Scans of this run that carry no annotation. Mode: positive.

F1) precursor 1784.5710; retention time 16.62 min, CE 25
MAJOR [>40%] at m/z 604.5366, 603.5330, 602.5209, 601.5176.
MODERATE [10-40%] at m/z 629.5493, 600.5061, 599.5024, 575.5021, 95.0858, 81.0703.

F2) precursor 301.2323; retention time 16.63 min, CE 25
MAJOR [>40%] at m/z 299.4700, 234.7413, 121.2170.

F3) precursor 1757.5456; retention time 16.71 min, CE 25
MAJOR [>40%] at m/z 603.5336, 602.5212, 601.5177.
MODERATE [10-40%] at m/z 604.5374, 578.5212, 577.5175, 576.5052, 575.5021.
MINOR [<10%] at m/z 95.0857, 81.0712.

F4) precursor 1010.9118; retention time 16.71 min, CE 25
MAJOR [>40%] at m/z 102.1279.

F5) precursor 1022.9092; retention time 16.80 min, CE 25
MAJOR [>40%] at m/z 88.1124.

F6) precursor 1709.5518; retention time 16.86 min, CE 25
MAJOR [>40%] at m/z 578.5209, 577.5173.
MODERATE [10-40%] at m/z 604.5370, 603.5336, 551.5023.
MINOR [<10%] at m/z 552.5057, 265.2520, 239.2361, 95.0858, 81.0703.

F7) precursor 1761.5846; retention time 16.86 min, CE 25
MAJOR [>40%] at m/z 604.5368, 603.5334, 577.5176.
MODERATE [10-40%] at m/z 578.5214.
MINOR [<10%] at m/z 629.5497, 265.2520, 109.1013, 95.0858, 83.0859, 81.0703.

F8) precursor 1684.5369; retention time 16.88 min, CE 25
MAJOR [>40%] at m/z 578.5210, 577.5173, 551.5023.
MODERATE [10-40%] at m/z 603.5338, 552.5056.
MINOR [<10%] at m/z 604.5369, 265.2517, 239.2362, 109.1013, 95.0858.

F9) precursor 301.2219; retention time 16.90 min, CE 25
MAJOR [>40%] at m/z 269.7458, 136.0847, 132.9242, 110.9566.

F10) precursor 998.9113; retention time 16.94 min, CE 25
MAJOR [>40%] at m/z 88.1124.
MINOR [<10%] at m/z 102.1279.

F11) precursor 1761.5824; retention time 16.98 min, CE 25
MAJOR [>40%] at m/z 604.5370, 603.5335, 577.5175.
MODERATE [10-40%] at m/z 606.5521, 605.5491, 602.5214, 601.5182, 579.5334, 578.5211, 575.5024.

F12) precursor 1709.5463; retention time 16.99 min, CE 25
MAJOR [>40%] at m/z 578.5215, 577.5175.
MODERATE [10-40%] at m/z 604.5371, 603.5337, 579.5327, 575.5027, 552.5056, 551.5021.
MINOR [<10%] at m/z 580.5354, 576.5048.

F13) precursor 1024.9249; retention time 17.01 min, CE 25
MAJOR [>40%] at m/z 88.1124.
MINOR [<10%] at m/z 599.5054, 102.1277.

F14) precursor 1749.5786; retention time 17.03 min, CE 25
MAJOR [>40%] at m/z 604.5370, 603.5334, 591.5335, 578.5204, 577.5173.
MODERATE [10-40%] at m/z 617.5496, 592.5367, 579.5328, 576.5054, 575.5026.

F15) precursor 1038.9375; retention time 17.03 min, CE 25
MAJOR [>40%] at m/z 102.1278.
MINOR [<10%] at m/z 88.1124.

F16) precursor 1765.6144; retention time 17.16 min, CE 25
MAJOR [>40%] at m/z 606.5518, 605.5482, 603.5333, 579.5326, 577.5170.
MODERATE [10-40%] at m/z 631.5642, 604.5367, 580.5362, 578.5207.
MINOR [<10%] at m/z 95.0857.

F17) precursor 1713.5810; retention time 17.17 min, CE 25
MAJOR [>40%] at m/z 580.5363, 579.5327, 577.5174.
MODERATE [10-40%] at m/z 606.5527, 605.5490, 578.5208, 552.5053, 551.5017.
MINOR [<10%] at m/z 239.2362, 95.0857.

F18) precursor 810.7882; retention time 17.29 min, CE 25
MAJOR [>40%] at m/z 537.5222, 184.0727.
MODERATE [10-40%] at m/z 551.5015, 85.1014.
MINOR [<10%] at m/z 565.5557, 239.2361, 99.1169.

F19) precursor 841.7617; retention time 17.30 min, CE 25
MAJOR [>40%] at m/z 841.7588.
MINOR [<10%] at m/z 585.5214, 563.5380, 537.5234, 184.0726, 97.1013, 95.0856, 85.1013, 83.0858, 81.0703.

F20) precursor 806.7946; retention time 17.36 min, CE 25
MAJOR [>40%] at m/z 806.7943, 184.0729.
MODERATE [10-40%] at m/z 550.5548, 522.5229, 311.2935, 283.2623.
MINOR [<10%] at m/z 109.1011, 95.0857, 86.0967, 81.0702.

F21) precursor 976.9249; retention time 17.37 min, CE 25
MAJOR [>40%] at m/z 88.1124.
MINOR [<10%] at m/z 102.1279.

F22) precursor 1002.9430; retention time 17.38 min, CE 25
MAJOR [>40%] at m/z 88.1124.
MINOR [<10%] at m/z 102.1278.

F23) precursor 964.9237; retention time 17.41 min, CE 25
MAJOR [>40%] at m/z 102.1279.
MINOR [<10%] at m/z 85.1015.

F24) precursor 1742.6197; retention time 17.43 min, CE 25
MAJOR [>40%] at m/z 883.7686, 882.7592, 881.7542, 607.5648, 579.5328.
MODERATE [10-40%] at m/z 884.7744, 880.7412, 879.7385, 580.5364, 578.5199.

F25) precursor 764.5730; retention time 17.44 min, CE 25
MAJOR [>40%] at m/z 102.1279.
MODERATE [10-40%] at m/z 623.5021.
MINOR [<10%] at m/z 95.0857.

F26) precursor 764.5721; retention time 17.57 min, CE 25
MAJOR [>40%] at m/z 102.1279.
MODERATE [10-40%] at m/z 623.5028.

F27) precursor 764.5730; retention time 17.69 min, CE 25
MAJOR [>40%] at m/z 102.1280.
MODERATE [10-40%] at m/z 623.5026.

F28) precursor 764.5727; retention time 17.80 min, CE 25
MAJOR [>40%] at m/z 102.1279.
MODERATE [10-40%] at m/z 623.5027.

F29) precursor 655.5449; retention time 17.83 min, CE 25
MAJOR [>40%] at m/z 399.3036.
MODERATE [10-40%] at m/z 655.5457, 275.1787.
MINOR [<10%] at m/z 343.2411, 331.2414, 329.2266, 207.1162, 177.1631.

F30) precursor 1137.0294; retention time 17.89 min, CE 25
MAJOR [>40%] at m/z 88.1124.

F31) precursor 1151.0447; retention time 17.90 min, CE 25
MAJOR [>40%] at m/z 102.1278.

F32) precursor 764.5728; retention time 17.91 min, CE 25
MAJOR [>40%] at m/z 102.1279.
MODERATE [10-40%] at m/z 623.5024.

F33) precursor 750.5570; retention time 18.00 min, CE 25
MAJOR [>40%] at m/z 88.1124.
MINOR [<10%] at m/z 301.2150.

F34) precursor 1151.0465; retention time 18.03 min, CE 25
MAJOR [>40%] at m/z 102.1279.

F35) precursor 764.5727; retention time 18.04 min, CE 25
MAJOR [>40%] at m/z 102.1279.
MODERATE [10-40%] at m/z 623.5021.

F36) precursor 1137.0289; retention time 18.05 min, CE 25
MAJOR [>40%] at m/z 88.1124.
MINOR [<10%] at m/z 102.1279.

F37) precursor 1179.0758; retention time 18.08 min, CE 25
MAJOR [>40%] at m/z 102.1279.

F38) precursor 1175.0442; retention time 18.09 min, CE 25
MAJOR [>40%] at m/z 102.1279.

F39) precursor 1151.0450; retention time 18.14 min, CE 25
MAJOR [>40%] at m/z 102.1278.

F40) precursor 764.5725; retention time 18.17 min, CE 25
MAJOR [>40%] at m/z 102.1279.
MODERATE [10-40%] at m/z 623.5023.

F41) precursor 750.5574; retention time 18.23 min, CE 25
MAJOR [>40%] at m/z 88.1124.
MINOR [<10%] at m/z 102.1278.

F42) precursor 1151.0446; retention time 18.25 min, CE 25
MAJOR [>40%] at m/z 102.1277.

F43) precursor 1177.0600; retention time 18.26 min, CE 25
MAJOR [>40%] at m/z 102.1278.
MINOR [<10%] at m/z 369.3500.

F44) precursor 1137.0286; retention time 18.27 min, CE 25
MAJOR [>40%] at m/z 88.1123.

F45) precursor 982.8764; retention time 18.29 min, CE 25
MAJOR [>40%] at m/z 102.1279.
MINOR [<10%] at m/z 301.2352.

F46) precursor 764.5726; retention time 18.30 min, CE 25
MAJOR [>40%] at m/z 102.1278.
MODERATE [10-40%] at m/z 623.5018.

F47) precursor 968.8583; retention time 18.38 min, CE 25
MAJOR [>40%] at m/z 88.1124.
MODERATE [10-40%] at m/z 883.7664, 623.5017.
MINOR [<10%] at m/z 159.1167, 102.1278, 95.0858, 91.0544, 81.0700.

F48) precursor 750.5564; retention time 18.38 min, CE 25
MAJOR [>40%] at m/z 88.1124.

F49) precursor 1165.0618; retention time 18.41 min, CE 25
MAJOR [>40%] at m/z 88.1124.
MINOR [<10%] at m/z 867.8136, 599.5029, 102.1278.

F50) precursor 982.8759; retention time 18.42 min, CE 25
MAJOR [>40%] at m/z 102.1279.
MINOR [<10%] at m/z 122.0812.

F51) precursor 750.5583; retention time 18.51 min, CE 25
MAJOR [>40%] at m/z 88.1124.
MINOR [<10%] at m/z 301.2269.

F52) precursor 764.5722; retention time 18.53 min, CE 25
MAJOR [>40%] at m/z 102.1279.
MODERATE [10-40%] at m/z 623.5026.

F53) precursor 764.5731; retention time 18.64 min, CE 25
MAJOR [>40%] at m/z 102.1279.
MODERATE [10-40%] at m/z 623.5024.

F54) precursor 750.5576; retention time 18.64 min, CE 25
MAJOR [>40%] at m/z 88.1124.

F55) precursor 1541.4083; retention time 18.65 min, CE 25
MAJOR [>40%] at m/z 149.1323, 135.1166, 121.1012, 109.1014, 107.0857, 95.0858, 81.0703.
MODERATE [10-40%] at m/z 163.1474, 161.1321, 123.1168.

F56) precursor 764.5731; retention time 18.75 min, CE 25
MAJOR [>40%] at m/z 102.1279.
MODERATE [10-40%] at m/z 623.5022.

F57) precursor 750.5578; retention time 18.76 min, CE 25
MAJOR [>40%] at m/z 88.1124.

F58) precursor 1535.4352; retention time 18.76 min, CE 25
MAJOR [>40%] at m/z 121.1011, 109.1012, 95.0859, 81.0703.
MODERATE [10-40%] at m/z 163.1476, 149.1322, 135.1164, 123.1166, 107.0857, 93.0703.

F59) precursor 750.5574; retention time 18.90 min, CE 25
MAJOR [>40%] at m/z 88.1124.

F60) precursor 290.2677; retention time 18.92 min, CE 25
MAJOR [>40%] at m/z 290.2674.
MODERATE [10-40%] at m/z 242.2471.
MINOR [<10%] at m/z 157.0278, 145.8296, 122.0806.

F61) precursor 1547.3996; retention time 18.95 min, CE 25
MAJOR [>40%] at m/z 149.1322, 121.1011, 109.1013, 95.0858, 81.0703.
MODERATE [10-40%] at m/z 163.1477, 135.1165, 123.1167, 107.0856, 93.0701.

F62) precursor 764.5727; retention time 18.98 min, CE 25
MAJOR [>40%] at m/z 102.1279.
MODERATE [10-40%] at m/z 623.5026.

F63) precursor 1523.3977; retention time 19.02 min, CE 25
MAJOR [>40%] at m/z 149.1320, 121.1011, 109.1012, 95.0857, 81.0702.
MODERATE [10-40%] at m/z 163.1476, 135.1165, 123.1166, 107.0856, 93.0701.

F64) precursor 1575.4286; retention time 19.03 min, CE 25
MAJOR [>40%] at m/z 149.1321, 121.1012, 109.1012, 95.0858, 81.0703.
MODERATE [10-40%] at m/z 163.1475, 135.1166, 123.1168, 107.0856, 93.0701.

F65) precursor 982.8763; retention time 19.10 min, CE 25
MAJOR [>40%] at m/z 102.1279.
MINOR [<10%] at m/z 122.0811, 88.1123.

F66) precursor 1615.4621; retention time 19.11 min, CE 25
MAJOR [>40%] at m/z 149.1322, 121.1012, 109.1013, 107.0856, 95.0858, 81.0703.
MODERATE [10-40%] at m/z 163.1477, 135.1165, 123.1168, 93.0701.

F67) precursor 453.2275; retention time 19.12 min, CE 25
MAJOR [>40%] at m/z 102.1279.
MINOR [<10%] at m/z 435.3325.

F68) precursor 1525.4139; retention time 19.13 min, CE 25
MAJOR [>40%] at m/z 149.1322, 121.1011, 109.1012, 95.0858, 81.0703.
MODERATE [10-40%] at m/z 163.1477, 135.1166, 123.1167, 107.0856, 93.0701.

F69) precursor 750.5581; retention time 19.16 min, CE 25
MAJOR [>40%] at m/z 88.1124.

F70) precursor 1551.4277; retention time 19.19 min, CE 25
MAJOR [>40%] at m/z 123.1170, 109.1011, 107.0856, 95.0857, 81.0703.
MODERATE [10-40%] at m/z 149.1323, 135.1167, 121.1013, 102.1280, 93.0704.

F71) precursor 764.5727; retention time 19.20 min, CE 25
MAJOR [>40%] at m/z 102.1279.
MODERATE [10-40%] at m/z 623.5023.

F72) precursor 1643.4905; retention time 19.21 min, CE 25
MAJOR [>40%] at m/z 149.1322, 121.1011, 109.1012, 95.0858, 81.0703.
MODERATE [10-40%] at m/z 161.1324, 135.1165, 123.1168, 107.0857, 93.0702.

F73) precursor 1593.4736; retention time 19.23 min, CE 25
MAJOR [>40%] at m/z 149.1322, 121.1012, 109.1013, 95.0858, 81.0703.
MODERATE [10-40%] at m/z 163.1478, 135.1166, 123.1168, 107.0857, 93.0702.

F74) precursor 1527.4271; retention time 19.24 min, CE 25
MAJOR [>40%] at m/z 149.1322, 123.1168, 121.1012, 109.1013, 95.0858, 81.0703.
MODERATE [10-40%] at m/z 163.1478, 135.1166, 107.0857, 93.0702.

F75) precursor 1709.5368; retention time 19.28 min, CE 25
MAJOR [>40%] at m/z 149.1324, 121.1013, 109.1013, 95.0858, 81.0703.
MODERATE [10-40%] at m/z 135.1167, 123.1168, 119.0854, 107.0856, 93.0702.

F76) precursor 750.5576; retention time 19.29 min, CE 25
MAJOR [>40%] at m/z 88.1125.

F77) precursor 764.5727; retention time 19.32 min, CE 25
MAJOR [>40%] at m/z 102.1279.
MODERATE [10-40%] at m/z 623.5023.

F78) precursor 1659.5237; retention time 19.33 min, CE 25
MAJOR [>40%] at m/z 149.1321, 123.1169, 121.1011, 109.1013, 107.0856, 95.0859, 81.0703.
MODERATE [10-40%] at m/z 163.1481, 135.1165, 93.0701.

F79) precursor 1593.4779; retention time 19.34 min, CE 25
MAJOR [>40%] at m/z 149.1322, 121.1011, 109.1013, 95.0858, 81.0703.
MODERATE [10-40%] at m/z 163.1477, 135.1165, 123.1168, 107.0856, 93.0702.

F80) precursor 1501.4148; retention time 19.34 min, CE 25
MAJOR [>40%] at m/z 149.1322, 123.1168, 121.1012, 109.1013, 95.0858, 81.0703.
MODERATE [10-40%] at m/z 163.1478, 135.1166, 107.0857, 93.0702.

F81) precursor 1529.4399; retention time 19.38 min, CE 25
MAJOR [>40%] at m/z 149.1322, 123.1167, 121.1011, 109.1012, 95.0858, 81.0703.
MODERATE [10-40%] at m/z 163.1477, 135.1165, 107.0856, 93.0701.

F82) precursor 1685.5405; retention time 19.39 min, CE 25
MAJOR [>40%] at m/z 149.1322, 121.1012, 109.1013, 95.0858, 81.0703.
MODERATE [10-40%] at m/z 163.1478, 135.1164, 123.1166, 107.0857, 93.0701.

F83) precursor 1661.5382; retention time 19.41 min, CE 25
MAJOR [>40%] at m/z 149.1322, 121.1011, 109.1012, 95.0858, 81.0703.
MODERATE [10-40%] at m/z 163.1477, 135.1165, 123.1167, 107.0856, 93.0702.

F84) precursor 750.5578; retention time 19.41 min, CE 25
MAJOR [>40%] at m/z 88.1124.

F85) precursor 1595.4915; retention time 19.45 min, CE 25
MAJOR [>40%] at m/z 149.1321, 123.1167, 121.1011, 109.1012, 95.0858, 81.0703.
MODERATE [10-40%] at m/z 163.1477, 135.1165, 107.0856, 93.0701.

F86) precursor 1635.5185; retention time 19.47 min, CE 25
MAJOR [>40%] at m/z 149.1326, 123.1166, 121.1010, 109.1014, 107.0856, 95.0859, 81.0703.
MODERATE [10-40%] at m/z 163.1473, 135.1167, 93.0701.

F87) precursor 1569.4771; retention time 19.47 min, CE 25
MAJOR [>40%] at m/z 149.1322, 121.1011, 109.1012, 95.0858, 81.0703.
MODERATE [10-40%] at m/z 163.1477, 135.1165, 123.1167, 107.0856, 93.0701.

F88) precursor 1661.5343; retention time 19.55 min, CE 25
MAJOR [>40%] at m/z 149.1323, 121.1012, 109.1012, 95.0858, 81.0703.
MODERATE [10-40%] at m/z 163.1478, 135.1165, 123.1168, 107.0857, 93.0700.

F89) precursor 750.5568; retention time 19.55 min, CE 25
MAJOR [>40%] at m/z 88.1124.

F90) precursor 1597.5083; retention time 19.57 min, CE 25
MAJOR [>40%] at m/z 149.1321, 121.1011, 109.1012, 95.0858, 81.0703.
MODERATE [10-40%] at m/z 163.1478, 135.1165, 123.1167, 107.0856, 93.0701.

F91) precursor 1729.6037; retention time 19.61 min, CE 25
MAJOR [>40%] at m/z 149.1322, 121.1011, 109.1013, 95.0858, 81.0703.
MODERATE [10-40%] at m/z 163.1477, 135.1166, 123.1167, 107.0857, 93.0702.

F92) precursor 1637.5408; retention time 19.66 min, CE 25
MAJOR [>40%] at m/z 149.1321, 121.1011, 109.1012, 95.0858, 81.0703.
MODERATE [10-40%] at m/z 163.1477, 161.1323, 135.1167, 123.1168, 107.0858.

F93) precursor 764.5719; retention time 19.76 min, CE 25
MAJOR [>40%] at m/z 102.1279.
MODERATE [10-40%] at m/z 623.5029.

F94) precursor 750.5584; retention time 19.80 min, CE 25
MAJOR [>40%] at m/z 88.1124.

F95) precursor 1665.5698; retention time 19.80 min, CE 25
MAJOR [>40%] at m/z 149.1322, 121.1011, 109.1014, 95.0858, 81.0703.
MODERATE [10-40%] at m/z 163.1469, 135.1171, 119.0854, 107.0857, 79.0545.

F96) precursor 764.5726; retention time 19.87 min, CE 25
MAJOR [>40%] at m/z 102.1279.
MODERATE [10-40%] at m/z 623.5024.

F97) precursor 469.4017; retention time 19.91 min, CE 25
MAJOR [>40%] at m/z 102.1279.
MINOR [<10%] at m/z 301.2339, 89.0600, 88.1123.

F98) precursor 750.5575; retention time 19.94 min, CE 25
MAJOR [>40%] at m/z 88.1124.

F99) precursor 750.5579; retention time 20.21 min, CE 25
MAJOR [>40%] at m/z 88.1124.

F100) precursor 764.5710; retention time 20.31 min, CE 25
MAJOR [>40%] at m/z 102.1279.
MODERATE [10-40%] at m/z 623.5022.

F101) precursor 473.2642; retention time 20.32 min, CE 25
MAJOR [>40%] at m/z 301.2385, 207.1012.
MODERATE [10-40%] at m/z 429.9781, 311.2552, 247.7620, 225.1985, 165.0910.

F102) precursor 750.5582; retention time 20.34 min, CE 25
MAJOR [>40%] at m/z 88.1124.

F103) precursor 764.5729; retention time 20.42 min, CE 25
MAJOR [>40%] at m/z 623.5018, 102.1278.

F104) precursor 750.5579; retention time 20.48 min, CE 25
MAJOR [>40%] at m/z 88.1125.
MINOR [<10%] at m/z 226.8643.

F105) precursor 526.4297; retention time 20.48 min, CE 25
MAJOR [>40%] at m/z 327.2002, 133.0856, 89.0601.
MODERATE [10-40%] at m/z 485.8084, 408.8524, 385.2719, 301.2414, 301.2081, 177.1112.
MINOR [<10%] at m/z 177.1263.

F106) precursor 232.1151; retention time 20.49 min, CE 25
MAJOR [>40%] at m/z 232.1150.
MINOR [<10%] at m/z 232.1699, 232.0603.

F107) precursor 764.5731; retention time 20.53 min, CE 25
MAJOR [>40%] at m/z 102.1279.
MODERATE [10-40%] at m/z 623.5027.

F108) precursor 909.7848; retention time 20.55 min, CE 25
MAJOR [>40%] at m/z 909.7787.
MINOR [<10%] at m/z 653.4658, 627.5309, 625.5117, 608.5623, 607.5602, 603.5349, 333.2026, 283.0186, 101.0843.

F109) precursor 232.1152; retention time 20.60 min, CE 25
MAJOR [>40%] at m/z 232.1150.
MINOR [<10%] at m/z 232.1699, 232.0603.

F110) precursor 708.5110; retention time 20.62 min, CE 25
MAJOR [>40%] at m/z 663.4584, 607.3892, 551.3250, 495.2652.
MODERATE [10-40%] at m/z 569.4961, 361.4385, 301.2221, 231.2543.
MINOR [<10%] at m/z 89.0598.

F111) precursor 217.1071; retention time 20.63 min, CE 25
MAJOR [>40%] at m/z 217.1051, 173.0806, 155.0700.
MODERATE [10-40%] at m/z 111.0442, 80.9483.
MINOR [<10%] at m/z 199.0954, 129.0543, 101.0598, 90.9771, 89.0597.

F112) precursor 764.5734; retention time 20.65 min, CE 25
MAJOR [>40%] at m/z 102.1279.
MODERATE [10-40%] at m/z 623.5025.
MINOR [<10%] at m/z 288.9208.

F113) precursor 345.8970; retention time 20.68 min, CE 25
MAJOR [>40%] at m/z 90.9770.
MODERATE [10-40%] at m/z 301.2317.
MINOR [<10%] at m/z 277.9094, 158.9641, 83.8917.

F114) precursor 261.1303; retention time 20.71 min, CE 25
MAJOR [>40%] at m/z 261.1304.
MINOR [<10%] at m/z 243.2094, 243.1398, 231.2651, 110.9496, 79.8993.

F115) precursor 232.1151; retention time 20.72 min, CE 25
MAJOR [>40%] at m/z 232.1148.
MINOR [<10%] at m/z 232.1700, 232.0599.

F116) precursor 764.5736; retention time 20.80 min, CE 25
MAJOR [>40%] at m/z 623.5026, 102.1280.
MODERATE [10-40%] at m/z 184.0728.
MINOR [<10%] at m/z 575.5018, 491.3709, 467.3711, 301.2474, 288.9203, 95.0858, 81.0703.

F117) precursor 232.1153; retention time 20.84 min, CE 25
MAJOR [>40%] at m/z 232.1149.
MINOR [<10%] at m/z 232.1702, 232.0601.

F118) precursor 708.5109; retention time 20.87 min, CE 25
MAJOR [>40%] at m/z 663.4540, 607.3905, 551.3275, 495.2649.
MODERATE [10-40%] at m/z 184.0731.
MINOR [<10%] at m/z 607.5031, 439.2015, 301.2292, 227.0761, 227.0538.

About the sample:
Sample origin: Mus musculus
Instrument: Thermo Q Exactive Plus Orbitrap
Sample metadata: genotype: wild type; method: positive mode, reversed phase C18; treatment: 24 h fasting, no NAC; material: liver; chromatography: Reversed phase; ACQUITY UPLC CSH C18 (100 x 2.1mm,1.7um)
Study: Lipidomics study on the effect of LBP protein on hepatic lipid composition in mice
